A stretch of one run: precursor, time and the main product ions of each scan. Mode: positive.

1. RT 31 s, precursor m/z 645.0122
| M/Z | INTENSITY |
| :--- | :--- |
| 645.0160 | 100 |
| 544.5024 | 68 |
| 550.9454 | 59 |
| 589.8515 | 51 |
| 545.4257 | 47 |
| 430.8707 | 45 |
| 519.0376 | 43 |
| 547.8416 | 43 |
| 457.7728 | 42 |
| 343.8030 | 40 |

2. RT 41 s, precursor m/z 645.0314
| M/Z | INTENSITY |
| :--- | :--- |
| 90.9773 | 100 |
| 83.0162 | 85 |
| 278.9714 | 74 |
| 604.0060 | 74 |
| 642.1754 | 74 |
| 411.9723 | 69 |
| 499.1693 | 69 |
| 571.7688 | 69 |
| 430.1367 | 64 |
| 488.9026 | 62 |

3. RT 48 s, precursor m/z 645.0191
| M/Z | INTENSITY |
| :--- | :--- |
| 152.9861 | 100 |
| 550.9314 | 84 |
| 125.9892 | 74 |
| 346.1505 | 66 |
| 542.8499 | 66 |
| 352.8738 | 63 |
| 363.9725 | 61 |
| 453.0898 | 61 |
| 282.8939 | 58 |
| 359.2077 | 53 |

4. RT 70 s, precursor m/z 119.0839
| M/Z | INTENSITY |
| :--- | :--- |
| 78.9816 | 100 |
| 102.0906 | 55 |

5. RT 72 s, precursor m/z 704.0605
| M/Z | INTENSITY |
| :--- | :--- |
| 644.0118 | 100 |
| 353.9701 | 13 |
| 220.8672 | 13 |
| 618.8907 | 10 |
| 532.2682 | 9 |
| 645.0353 | 9 |
| 682.4409 | 9 |
| 561.3092 | 9 |
| 644.0668 | 9 |
| 492.4109 | 8 |

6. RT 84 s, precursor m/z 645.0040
| M/Z | INTENSITY |
| :--- | :--- |
| 645.0117 | 100 |
| 376.8894 | 40 |
| 333.4133 | 33 |
| 643.2964 | 33 |
| 454.7993 | 26 |
| 345.9810 | 25 |
| 380.7959 | 19 |
| 584.8480 | 18 |
| 479.8997 | 17 |
| 482.8918 | 17 |

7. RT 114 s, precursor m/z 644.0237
| M/Z | INTENSITY |
| :--- | :--- |
| 371.9601 | 100 |
| 568.7355 | 88 |
| 83.0293 | 83 |
| 418.7720 | 75 |
| 489.0482 | 75 |
| 366.8784 | 70 |
| 308.8483 | 65 |
| 421.0471 | 65 |
| 520.8221 | 65 |
| 543.2175 | 60 |

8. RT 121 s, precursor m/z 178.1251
| M/Z | INTENSITY |
| :--- | :--- |
| 178.1219 | 100 |
| 119.0518 | 11 |
| 135.0270 | 11 |
| 113.9648 | 10 |
| 167.9800 | 8 |
| 144.0018 | 8 |
| 150.0099 | 7 |
| 163.0743 | 7 |
| 147.0647 | 7 |
| 129.9500 | 6 |

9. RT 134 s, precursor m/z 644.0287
| M/Z | INTENSITY |
| :--- | :--- |
| 607.0400 | 100 |
| 568.0054 | 80 |
| 598.7749 | 80 |
| 589.0280 | 78 |
| 511.4501 | 72 |
| 470.9095 | 70 |
| 287.8968 | 68 |
| 492.9030 | 68 |
| 277.8156 | 65 |
| 572.9315 | 65 |

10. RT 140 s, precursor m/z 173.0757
| M/Z | INTENSITY |
| :--- | :--- |
| 173.0771 | 100 |
| 150.0128 | 48 |
| 132.0014 | 17 |
| 161.0647 | 15 |
| 146.9918 | 13 |
| 104.0081 | 11 |
| 143.9794 | 9 |
| 145.9761 | 7 |
| 149.9404 | 7 |
| 84.9575 | 6 |

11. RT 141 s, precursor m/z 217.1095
| M/Z | INTENSITY |
| :--- | :--- |
| 171.0015 | 100 |
| 196.1240 | 90 |
| 80.0527 | 82 |
| 167.0296 | 79 |
| 195.9481 | 79 |
| 215.1292 | 55 |
| 171.9926 | 50 |
| 190.9650 | 50 |

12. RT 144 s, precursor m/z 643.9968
| M/Z | INTENSITY |
| :--- | :--- |
| 337.3802 | 100 |
| 460.9396 | 80 |
| 223.1422 | 76 |
| 547.0925 | 69 |
| 581.0919 | 64 |
| 437.0222 | 62 |
| 527.1534 | 62 |
| 573.4797 | 62 |
| 562.8221 | 58 |
| 590.6066 | 58 |

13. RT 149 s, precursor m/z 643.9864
| M/Z | INTENSITY |
| :--- | :--- |
| 251.1240 | 100 |
| 606.0732 | 82 |
| 340.3402 | 79 |
| 540.6868 | 74 |
| 434.3010 | 71 |
| 513.1475 | 68 |
| 510.8923 | 63 |
| 411.8264 | 61 |
| 416.3181 | 61 |
| 599.0871 | 61 |

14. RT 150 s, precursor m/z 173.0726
| M/Z | INTENSITY |
| :--- | :--- |
| 150.0130 | 100 |
| 149.9399 | 20 |
| 122.0162 | 12 |
| 108.9872 | 11 |
| 143.9989 | 11 |
| 167.9470 | 10 |
| 151.0020 | 9 |

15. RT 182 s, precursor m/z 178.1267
| M/Z | INTENSITY |
| :--- | :--- |
| 145.0662 | 100 |
| 119.0468 | 97 |
| 137.9530 | 76 |
| 84.9557 | 74 |
| 131.0857 | 74 |
| 91.0523 | 66 |
| 153.9269 | 45 |

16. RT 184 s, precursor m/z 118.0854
| M/Z | INTENSITY |
| :--- | :--- |
| 118.0857 | 100 |
| 115.0543 | 3 |

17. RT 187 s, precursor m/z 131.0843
| M/Z | INTENSITY |
| :--- | :--- |
| 131.0842 | 100 |
| 86.0992 | 13 |
| 97.0013 | 9 |
| 85.9463 | 7 |
| 115.0544 | 7 |
| 90.9067 | 7 |
| 100.9453 | 6 |
| 91.0536 | 5 |
| 120.0255 | 5 |

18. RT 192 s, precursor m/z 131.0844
| M/Z | INTENSITY |
| :--- | :--- |
| 131.0844 | 100 |
| 86.0943 | 15 |
| 97.0155 | 7 |
| 78.9942 | 6 |
| 115.0521 | 6 |
| 122.0086 | 6 |
| 129.0734 | 5 |
| 91.0521 | 4 |

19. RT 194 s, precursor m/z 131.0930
| M/Z | INTENSITY |
| :--- | :--- |
| 86.0936 | 100 |
| 116.0081 | 62 |
| 122.0251 | 45 |
| 120.0241 | 43 |
| 116.0630 | 41 |
| 128.0087 | 36 |

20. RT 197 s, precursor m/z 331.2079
| M/Z | INTENSITY |
| :--- | :--- |
| 331.2057 | 100 |
| 157.0492 | 11 |
| 286.9456 | 10 |
| 215.0588 | 9 |
| 329.2312 | 8 |
| 185.0473 | 8 |
| 265.8566 | 7 |
| 106.0334 | 7 |
| 255.1492 | 7 |
| 307.1842 | 7 |

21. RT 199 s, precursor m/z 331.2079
| M/Z | INTENSITY |
| :--- | :--- |
| 331.2079 | 100 |
| 329.1968 | 18 |
| 190.0287 | 3 |
| 221.1540 | 2 |
| 313.0331 | 2 |
| 200.9489 | 2 |
| 329.1581 | 2 |
| 213.0667 | 2 |
| 324.3939 | 2 |
| 109.0644 | 2 |

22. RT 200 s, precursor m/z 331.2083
| M/Z | INTENSITY |
| :--- | :--- |
| 331.2071 | 100 |
| 329.1897 | 14 |
| 249.0829 | 3 |
| 329.0839 | 3 |
| 329.1426 | 3 |
| 149.0603 | 3 |
| 326.9285 | 3 |
| 193.1353 | 2 |
| 207.8956 | 2 |
| 226.9613 | 2 |

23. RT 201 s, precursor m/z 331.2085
| M/Z | INTENSITY |
| :--- | :--- |
| 331.2099 | 100 |
| 329.1933 | 13 |
| 221.9565 | 5 |
| 237.0447 | 5 |
| 313.1152 | 4 |
| 186.1280 | 4 |
| 154.9434 | 4 |
| 324.9367 | 4 |
| 251.1354 | 3 |
| 304.8904 | 3 |

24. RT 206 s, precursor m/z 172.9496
| M/Z | INTENSITY |
| :--- | :--- |
| 150.0139 | 100 |
| 159.0054 | 31 |
| 122.0176 | 24 |
| 103.9591 | 20 |
| 131.9234 | 20 |
| 148.0480 | 20 |
| 149.9580 | 18 |
| 132.0043 | 16 |
| 161.9965 | 14 |
| 155.9740 | 12 |

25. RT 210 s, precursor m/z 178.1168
| M/Z | INTENSITY |
| :--- | :--- |
| 150.0133 | 100 |
| 147.0808 | 90 |
| 149.0057 | 60 |
| 119.0468 | 54 |
| 105.0631 | 51 |
| 172.9591 | 49 |
| 130.9980 | 40 |
| 173.1019 | 35 |

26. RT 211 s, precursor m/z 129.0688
| M/Z | INTENSITY |
| :--- | :--- |
| 129.0688 | 100 |
| 78.9968 | 12 |
| 86.0952 | 5 |
| 114.9697 | 4 |
| 110.9774 | 3 |

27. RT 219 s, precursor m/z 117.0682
| M/Z | INTENSITY |
| :--- | :--- |
| 117.0691 | 100 |
| 115.0529 | 22 |
| 96.0572 | 20 |
| 91.0542 | 10 |
| 98.0611 | 10 |

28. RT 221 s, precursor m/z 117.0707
| M/Z | INTENSITY |
| :--- | :--- |
| 117.0708 | 100 |
| 115.0559 | 20 |
| 91.0517 | 12 |
| 92.0505 | 10 |

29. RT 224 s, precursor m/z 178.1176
| M/Z | INTENSITY |
| :--- | :--- |
| 119.0470 | 100 |
| 148.0568 | 49 |
| 166.9773 | 45 |
| 172.9804 | 34 |
| 115.9568 | 33 |
| 91.0561 | 30 |
| 149.0826 | 26 |

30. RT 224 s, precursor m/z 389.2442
| M/Z | INTENSITY |
| :--- | :--- |
| 387.2342 | 100 |
| 212.9582 | 27 |
| 197.9596 | 26 |
| 90.9799 | 24 |
| 365.0448 | 24 |
| 266.0169 | 22 |
| 387.1364 | 22 |
| 363.2432 | 20 |
| 136.9892 | 19 |
| 162.9775 | 19 |

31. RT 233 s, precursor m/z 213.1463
| M/Z | INTENSITY |
| :--- | :--- |
| 213.1462 | 100 |
| 195.1174 | 24 |
| 173.9002 | 10 |
| 115.9831 | 9 |
| 100.0707 | 8 |
| 196.1315 | 7 |
| 141.0078 | 7 |
| 201.0896 | 7 |
| 204.8994 | 7 |
| 118.0704 | 7 |

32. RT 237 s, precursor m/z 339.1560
| M/Z | INTENSITY |
| :--- | :--- |
| 339.1549 | 100 |
| 337.0977 | 15 |
| 275.1590 | 11 |
| 168.9369 | 10 |
| 199.0308 | 10 |
| 264.0966 | 10 |
| 315.2223 | 9 |
| 319.9216 | 9 |
| 201.0249 | 8 |
| 178.9730 | 8 |

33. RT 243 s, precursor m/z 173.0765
| M/Z | INTENSITY |
| :--- | :--- |
| 173.0790 | 100 |
| 150.0155 | 14 |
| 126.9716 | 12 |
| 153.9572 | 10 |
| 90.9020 | 9 |
| 83.0864 | 8 |
| 114.0907 | 8 |
| 149.9399 | 8 |
| 155.1428 | 8 |

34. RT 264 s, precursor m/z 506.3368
| M/Z | INTENSITY |
| :--- | :--- |
| 506.3412 | 100 |
| 399.7663 | 7 |
| 448.8457 | 7 |
| 250.0005 | 7 |
| 451.3358 | 7 |
| 446.9301 | 7 |
| 277.0994 | 6 |
| 172.9488 | 6 |
| 403.0104 | 6 |
| 500.1327 | 6 |

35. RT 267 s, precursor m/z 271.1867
| M/Z | INTENSITY |
| :--- | :--- |
| 271.1856 | 100 |
| 187.0757 | 10 |
| 144.0907 | 10 |
| 174.9507 | 9 |
| 265.8584 | 9 |
| 253.2335 | 8 |
| 249.0660 | 7 |
| 146.1655 | 5 |
| 210.9468 | 5 |

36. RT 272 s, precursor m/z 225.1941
| M/Z | INTENSITY |
| :--- | :--- |
| 225.1968 | 100 |
| 100.1158 | 14 |
| 207.0582 | 10 |
| 174.9837 | 10 |
| 176.0416 | 9 |
| 198.0423 | 9 |
| 83.0879 | 9 |
| 143.1104 | 9 |
| 147.0357 | 6 |
| 85.0658 | 6 |

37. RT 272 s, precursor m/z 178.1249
| M/Z | INTENSITY |
| :--- | :--- |
| 91.0525 | 100 |
| 119.0493 | 87 |
| 164.1445 | 43 |
| 165.9214 | 39 |
| 123.0257 | 37 |
| 148.0096 | 34 |

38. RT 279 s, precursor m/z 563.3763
| M/Z | INTENSITY |
| :--- | :--- |
| 563.3815 | 100 |
| 560.4365 | 15 |
| 133.0833 | 13 |
| 255.1174 | 10 |
| 505.1865 | 10 |
| 251.1534 | 9 |
| 519.0113 | 9 |
| 561.4023 | 9 |
| 302.9467 | 9 |
| 370.9387 | 9 |

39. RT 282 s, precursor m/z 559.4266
| M/Z | INTENSITY |
| :--- | :--- |
| 541.3932 | 100 |
| 117.0886 | 82 |
| 233.1770 | 52 |
| 291.2132 | 40 |
| 559.4279 | 27 |
| 542.4125 | 26 |
| 175.1291 | 22 |
| 115.0782 | 21 |
| 541.3449 | 18 |
| 349.2760 | 18 |

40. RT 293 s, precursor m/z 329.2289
| M/Z | INTENSITY |
| :--- | :--- |
| 329.2282 | 100 |
| 291.7024 | 14 |
| 91.0200 | 9 |
| 294.0762 | 9 |
| 98.9817 | 9 |
| 288.9410 | 8 |
| 327.2354 | 8 |
| 143.0000 | 8 |
| 306.0908 | 8 |
| 201.0895 | 7 |

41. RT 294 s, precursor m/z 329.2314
| M/Z | INTENSITY |
| :--- | :--- |
| 98.9835 | 100 |
| 252.9968 | 55 |
| 176.9860 | 49 |
| 267.1075 | 49 |
| 291.1315 | 46 |
| 265.0147 | 37 |
| 199.1526 | 34 |
| 222.0108 | 34 |
| 202.9378 | 33 |
| 236.9881 | 32 |

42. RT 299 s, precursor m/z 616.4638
| M/Z | INTENSITY |
| :--- | :--- |
| 616.4691 | 100 |
| 117.0893 | 34 |
| 599.4346 | 31 |
| 175.1335 | 26 |
| 233.1739 | 21 |
| 245.9374 | 16 |
| 247.9333 | 15 |
| 289.9487 | 9 |
| 243.9410 | 8 |
| 353.9594 | 7 |

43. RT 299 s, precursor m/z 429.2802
| M/Z | INTENSITY |
| :--- | :--- |
| 429.2854 | 100 |
| 97.1027 | 10 |
| 143.0914 | 10 |
| 247.0766 | 8 |
| 410.6948 | 8 |
| 109.0968 | 8 |
| 239.9986 | 8 |
| 413.3034 | 8 |
| 395.2626 | 8 |
| 402.9700 | 8 |

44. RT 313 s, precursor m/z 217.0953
| M/Z | INTENSITY |
| :--- | :--- |
| 167.1447 | 100 |
| 177.1093 | 82 |
| 97.9921 | 80 |
| 172.0602 | 73 |
| 214.8666 | 73 |
| 201.0902 | 68 |
| 211.0125 | 52 |
| 156.0891 | 50 |
| 117.0653 | 48 |
| 133.9247 | 48 |

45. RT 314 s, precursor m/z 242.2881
| M/Z | INTENSITY |
| :--- | :--- |
| 242.2863 | 100 |
| 137.9659 | 9 |
| 239.9024 | 8 |
| 212.9464 | 7 |
| 139.1056 | 7 |
| 201.1854 | 6 |
| 202.8506 | 5 |

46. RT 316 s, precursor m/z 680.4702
| M/Z | INTENSITY |
| :--- | :--- |
| 680.4711 | 100 |
| 475.2487 | 11 |
| 197.1207 | 11 |
| 678.4553 | 10 |
| 421.1119 | 9 |
| 569.0602 | 9 |
| 631.9950 | 9 |
| 644.9946 | 9 |
| 660.9595 | 9 |
| 516.7375 | 9 |

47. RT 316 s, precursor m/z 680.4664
| M/Z | INTENSITY |
| :--- | :--- |
| 680.4675 | 100 |
| 597.7945 | 10 |
| 475.1015 | 9 |
| 637.0314 | 9 |
| 527.5523 | 9 |
| 677.5207 | 7 |
| 210.1219 | 6 |
| 445.8209 | 6 |
| 467.1079 | 6 |
| 573.0231 | 5 |

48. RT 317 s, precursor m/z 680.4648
| M/Z | INTENSITY |
| :--- | :--- |
| 680.4663 | 100 |
| 622.0251 | 13 |
| 315.1015 | 12 |
| 613.5356 | 12 |
| 233.1478 | 8 |
| 208.9748 | 8 |
| 642.1122 | 8 |
| 581.2944 | 7 |
| 256.1379 | 7 |
| 323.1711 | 6 |

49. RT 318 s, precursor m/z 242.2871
| M/Z | INTENSITY |
| :--- | :--- |
| 131.0034 | 100 |
| 163.0005 | 88 |
| 214.0188 | 69 |
| 180.9825 | 62 |
| 180.0279 | 59 |
| 199.1091 | 59 |
| 99.1171 | 56 |

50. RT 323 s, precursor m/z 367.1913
| M/Z | INTENSITY |
| :--- | :--- |
| 367.1862 | 100 |
| 199.1652 | 15 |
| 135.0933 | 11 |
| 319.2027 | 10 |
| 322.1042 | 10 |
| 271.9727 | 10 |
| 99.0791 | 9 |
| 174.0701 | 9 |
| 342.8234 | 9 |
| 151.0750 | 9 |

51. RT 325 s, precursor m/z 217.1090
| M/Z | INTENSITY |
| :--- | :--- |
| 217.1052 | 100 |
| 175.0989 | 7 |
| 165.9809 | 7 |
| 161.1318 | 6 |
| 195.0103 | 5 |
| 199.1011 | 5 |
| 123.0218 | 5 |
| 139.9613 | 4 |

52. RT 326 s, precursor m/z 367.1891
| M/Z | INTENSITY |
| :--- | :--- |
| 367.1865 | 100 |
| 365.0574 | 11 |
| 116.9248 | 11 |
| 365.1778 | 10 |
| 203.0185 | 9 |
| 365.1441 | 9 |
| 241.1013 | 8 |
| 351.2717 | 8 |
| 251.0829 | 8 |
| 254.8937 | 8 |

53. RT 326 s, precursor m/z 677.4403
| M/Z | INTENSITY |
| :--- | :--- |
| 677.4489 | 100 |
| 674.5013 | 18 |
| 324.2126 | 12 |
| 674.3870 | 10 |
| 675.1639 | 10 |
| 257.0464 | 10 |
| 472.9764 | 10 |
| 675.7123 | 9 |
| 219.1165 | 9 |
| 91.0531 | 8 |

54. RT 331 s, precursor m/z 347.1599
| M/Z | INTENSITY |
| :--- | :--- |
| 347.1646 | 100 |
| 324.9908 | 13 |
| 164.9251 | 13 |
| 199.0813 | 12 |
| 325.0281 | 11 |
| 131.0907 | 10 |
| 191.0858 | 10 |
| 315.0352 | 9 |
| 85.0742 | 9 |
| 81.0690 | 9 |

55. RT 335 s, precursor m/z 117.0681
| M/Z | INTENSITY |
| :--- | :--- |
| 117.0672 | 100 |
| 115.0533 | 97 |

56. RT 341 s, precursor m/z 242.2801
| M/Z | INTENSITY |
| :--- | :--- |
| 242.2840 | 100 |
| 228.0846 | 7 |
| 95.0842 | 6 |
| 163.0310 | 5 |
| 232.8707 | 5 |
| 111.9687 | 5 |

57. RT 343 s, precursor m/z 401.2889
| M/Z | INTENSITY |
| :--- | :--- |
| 401.2849 | 100 |
| 399.1336 | 13 |
| 282.0533 | 10 |
| 171.0521 | 9 |
| 257.2624 | 9 |
| 268.9938 | 9 |
| 171.0797 | 9 |
| 399.2440 | 8 |
| 247.9284 | 7 |
| 282.9304 | 7 |

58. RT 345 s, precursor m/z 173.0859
| M/Z | INTENSITY |
| :--- | :--- |
| 150.0088 | 100 |
| 155.9734 | 80 |
| 169.9860 | 37 |
| 149.9380 | 35 |
| 168.0259 | 34 |
| 148.9771 | 25 |

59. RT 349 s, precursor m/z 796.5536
| M/Z | INTENSITY |
| :--- | :--- |
| 796.5512 | 100 |
| 135.1181 | 21 |
| 760.1241 | 21 |
| 146.9785 | 19 |
| 575.2803 | 18 |
| 792.6108 | 16 |
| 638.3914 | 15 |
| 791.8588 | 15 |
| 322.0233 | 14 |
| 439.9750 | 14 |

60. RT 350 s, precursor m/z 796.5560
| M/Z | INTENSITY |
| :--- | :--- |
| 796.5473 | 100 |
| 673.0733 | 14 |
| 333.9356 | 10 |
| 523.9606 | 9 |
| 353.0530 | 9 |
| 792.5960 | 9 |
| 294.8207 | 9 |
| 378.9054 | 9 |
| 268.0976 | 8 |
| 248.0569 | 8 |

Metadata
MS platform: maXis
Study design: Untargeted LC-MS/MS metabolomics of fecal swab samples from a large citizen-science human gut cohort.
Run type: blank
Data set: AmericanGut3K dataset
MassIVE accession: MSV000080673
